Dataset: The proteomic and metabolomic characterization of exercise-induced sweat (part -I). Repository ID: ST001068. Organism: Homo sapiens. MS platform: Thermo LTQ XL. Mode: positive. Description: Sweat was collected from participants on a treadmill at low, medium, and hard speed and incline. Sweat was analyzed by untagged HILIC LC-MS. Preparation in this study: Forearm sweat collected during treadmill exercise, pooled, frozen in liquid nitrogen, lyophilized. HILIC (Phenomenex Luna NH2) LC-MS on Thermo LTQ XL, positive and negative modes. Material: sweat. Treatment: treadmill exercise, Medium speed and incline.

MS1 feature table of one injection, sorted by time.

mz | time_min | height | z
186.881 | 0.04 | 1.4e5 | -
195.122 | 0.07 | 1.3e5 | -
75.100 | 0.08 | 1.0e5 | -
124.086 | 0.10 | 9.2e4 | -
217.104 | 0.17 | 1.2e5 | -
90.055 | 0.19 | 1.1e5 | -
195.122 | 0.33 | 1.1e5 | -
75.100 | 0.34 | 1.0e5 | -
72.080 | 0.34 | 8.8e4 | -
186.902 | 0.37 | 9.9e4 | -
124.086 | 0.43 | 1.3e5 | -
90.055 | 0.45 | 8.5e4 | -
86.096 | 0.46 | 1.0e5 | -
90.055 | 0.51 | 1.3e5 | -
124.087 | 0.51 | 1.2e5 | -
86.096 | 0.51 | 9.7e4 | -
74.060 | 0.58 | 1.4e5 | -
273.168 | 0.60 | 1.1e5 | -
90.055 | 0.62 | 1.1e5 | -
328.230 | 0.70 | 1.2e5 | -
87.091 | 0.79 | 1.0e5 | -
90.055 | 0.83 | 1.4e5 | -
81.987 | 0.89 | 1.0e5 | -
325.192 | 0.90 | 1.3e5 | -
139.050 | 0.90 | 1.1e5 | -
90.055 | 0.91 | 1.3e5 | -
409.151 | 0.99 | 1.3e5 | -
325.191 | 0.99 | 1.3e5 | -
90.055 | 1.00 | 1.2e5 | -
74.060 | 1.02 | 1.4e5 | -
371.328 | 1.03 | 1.2e5 | -
212.149 | 1.06 | 1.0e5 | -
87.091 | 1.07 | 1.2e5 | -
74.060 | 1.09 | 1.3e5 | -
124.087 | 1.13 | 1.2e5 | -
365.277 | 1.13 | 1.1e5 | -
118.122 | 1.15 | 9.9e4 | -
326.217 | 1.17 | 1.3e5 | -
76.039 | 1.18 | 8.5e4 | -
86.096 | 1.18 | 1.1e5 | -
73.076 | 1.21 | 8.6e4 | -
79.990 | 1.27 | 1.1e5 | -
79.989 | 1.32 | 8.4e4 | -
283.050 | 1.32 | 1.1e5 | -
283.049 | 1.37 | 1.2e5 | -
140.053 | 1.38 | 1.2e5 | -
74.060 | 1.41 | 1.3e5 | -
186.877 | 1.43 | 1.3e5 | -
217.104 | 1.47 | 1.2e5 | -
87.092 | 1.47 | 1.2e5 | -
275.109 | 1.47 | 1.3e5 | -
298.185 | 1.48 | 1.3e5 | -
217.104 | 1.51 | 1.4e5 | -
231.084 | 1.54 | 1.3e5 | -
150.112 | 1.58 | 1.0e5 | -
104.107 | 1.62 | 8.7e4 | -
87.091 | 1.63 | 1.1e5 | -
186.893 | 1.64 | 9.8e4 | -
73.076 | 1.69 | 1.1e5 | -
87.091 | 1.72 | 1.3e5 | -
124.087 | 1.74 | 1.0e5 | -
87.092 | 1.77 | 1.2e5 | -
124.086 | 1.83 | 1.3e5 | -
90.055 | 1.85 | 1.0e5 | -
87.091 | 1.86 | 1.2e5 | -
87.092 | 1.91 | 1.1e5 | -
75.100 | 1.92 | 9.5e4 | -
90.055 | 1.94 | 9.9e4 | -
124.086 | 1.97 | 1.1e5 | -
246.169 | 1.98 | 1.1e5 | -
186.861 | 1.99 | 1.3e5 | -
86.096 | 2.03 | 1.0e5 | -
73.076 | 2.04 | 9.0e4 | -
90.055 | 2.06 | 9.8e4 | -
124.086 | 2.15 | 8.5e4 | -
409.151 | 2.16 | 1.1e5 | -
87.091 | 2.19 | 9.7e4 | -
86.096 | 2.20 | 9.4e4 | -
90.055 | 2.22 | 1.0e5 | -
186.861 | 2.30 | 1.3e5 | -
124.086 | 2.32 | 8.7e4 | -
87.091 | 2.33 | 1.2e5 | -
409.150 | 2.40 | 1.0e5 | -
186.868 | 2.49 | 1.2e5 | -
90.055 | 2.49 | 1.2e5 | -
90.055 | 2.54 | 1.2e5 | -
87.091 | 2.54 | 1.1e5 | -
217.103 | 2.55 | 1.3e5 | -
409.154 | 2.56 | 8.6e4 | -
87.091 | 2.65 | 1.3e5 | -
409.152 | 2.66 | 1.3e5 | -
90.055 | 2.67 | 1.0e5 | -
87.091 | 2.68 | 1.3e5 | -
217.104 | 2.72 | 1.1e5 | -
87.091 | 2.76 | 1.1e5 | -
90.055 | 2.81 | 1.0e5 | -
409.152 | 2.82 | 1.1e5 | -
61.039 | 2.85 | 1.0e5 | -
195.123 | 2.90 | 1.3e5 | -
90.055 | 2.91 | 1.4e5 | -
